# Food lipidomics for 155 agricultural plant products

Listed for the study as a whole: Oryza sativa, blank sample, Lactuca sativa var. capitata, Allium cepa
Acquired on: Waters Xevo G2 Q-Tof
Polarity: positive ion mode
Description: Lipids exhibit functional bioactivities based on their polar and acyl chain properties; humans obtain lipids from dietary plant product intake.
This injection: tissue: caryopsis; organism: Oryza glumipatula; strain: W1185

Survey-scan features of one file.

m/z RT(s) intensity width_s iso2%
251.133 829 7.2e2 2 -
171.145 829 6.1e2 3 -
225.148 829 1.0e3 2 -
201.115 829 7.2e2 5 -
123.082 829 1.3e3 8 -
203.098 829 9.3e2 2 -
215.130 829 6.9e2 3 -
288.181 830 1.4e3 9 -
197.121 830 1.1e3 2 -
151.095 830 1.1e3 1 -
251.183 830 9.7e2 4 -
263.162 830 8.0e2 2 -
223.130 830 6.5e2 2 -
257.134 830 6.1e2 2 -
170.133 830 1.0e3 4 -
284.184 830 8.6e2 1 -
137.097 830 7.5e2 3 -
229.106 830 6.6e2 4 -
239.127 830 1.1e3 2 -
255.197 830 7.6e2 4 -
302.197 830 6.5e2 5 -
262.164 830 1.0e3 6 -
267.161 830 6.0e2 2 -
213.111 831 1.4e3 2 -
267.120 831 7.4e2 4 -
243.122 831 1.1e3 1 -
251.187 831 8.7e2 4 -
151.076 831 6.9e2 3 -
211.096 831 1.3e3 2 -
271.155 831 9.6e2 1 -
156.082 831 7.5e2 2 -
155.105 831 7.1e2 2 -
295.151 831 6.6e2 1 -
285.162 832 7.2e2 2 -
274.165 832 8.0e2 3 -
257.137 832 7.0e2 2 -
199.097 832 6.5e2 5 -
141.094 832 6.4e2 2 -
244.155 832 1.2e3 3 -
201.112 832 1.0e3 3 -
269.169 832 8.9e2 3 -
241.139 832 8.6e2 2 -
111.082 832 7.5e2 5 -
115.076 832 7.2e2 7 -
228.197 832 1.4e3 5 -
195.104 832 6.9e2 6 -
258.125 833 1.0e3 2 -
119.086 833 6.1e2 2 -
255.160 833 1.5e3 11 -
269.138 833 8.5e2 2 -
225.119 833 8.4e2 2 -
179.109 833 7.1e2 4 -
215.127 833 6.9e2 4 -
197.000 833 6.0e2 1 -
190.958 833 1.4e3 6 -
195.119 833 9.3e2 2 -
269.176 833 7.2e2 4 -
260.149 833 1.3e3 7 -
187.097 833 1.2e3 2 -
253.144 833 9.1e2 9 -
130.160 833 7.5e2 5 -
199.130 833 6.9e2 2 -
197.117 834 1.4e3 2 -
316.183 834 6.2e2 2 -
171.103 834 1.0e3 7 -
153.091 834 9.2e2 6 -
269.143 834 7.8e2 3 -
245.141 834 7.5e2 3 -
271.192 834 7.1e2 4 -
181.123 834 7.0e2 7 -
227.095 834 7.3e2 2 -
141.087 834 6.2e2 3 -
267.156 835 1.0e3 6 -
251.129 835 7.4e2 5 -
179.111 835 7.8e2 3 -
188.960 835 1.3e3 9 -
239.127 835 1.1e3 5 -
260.151 835 1.1e3 3 -
241.143 835 7.6e2 3 -
237.146 835 7.1e2 3 -
139.051 835 1.2e3 7 -
141.093 835 1.1e3 7 -
125.097 835 1.0e3 1 -
223.135 835 9.1e2 5 -
185.081 836 7.7e2 3 -
255.124 836 7.7e2 6 -
115.079 836 7.7e2 2 -
195.122 836 6.3e2 2 -
279.158 836 7.8e2 6 -
190.956 836 1.6e3 3 -
195.137 836 9.9e2 4 -
244.156 836 8.6e2 9 -
151.099 836 6.2e2 3 -
229.144 836 1.4e3 14 -
225.114 836 1.1e3 4 -
243.123 837 7.0e2 4 -
213.114 838 1.1e3 9 -
129.101 838 8.2e2 4 -
234.135 838 6.6e2 3 -
171.155 838 6.2e2 3 -
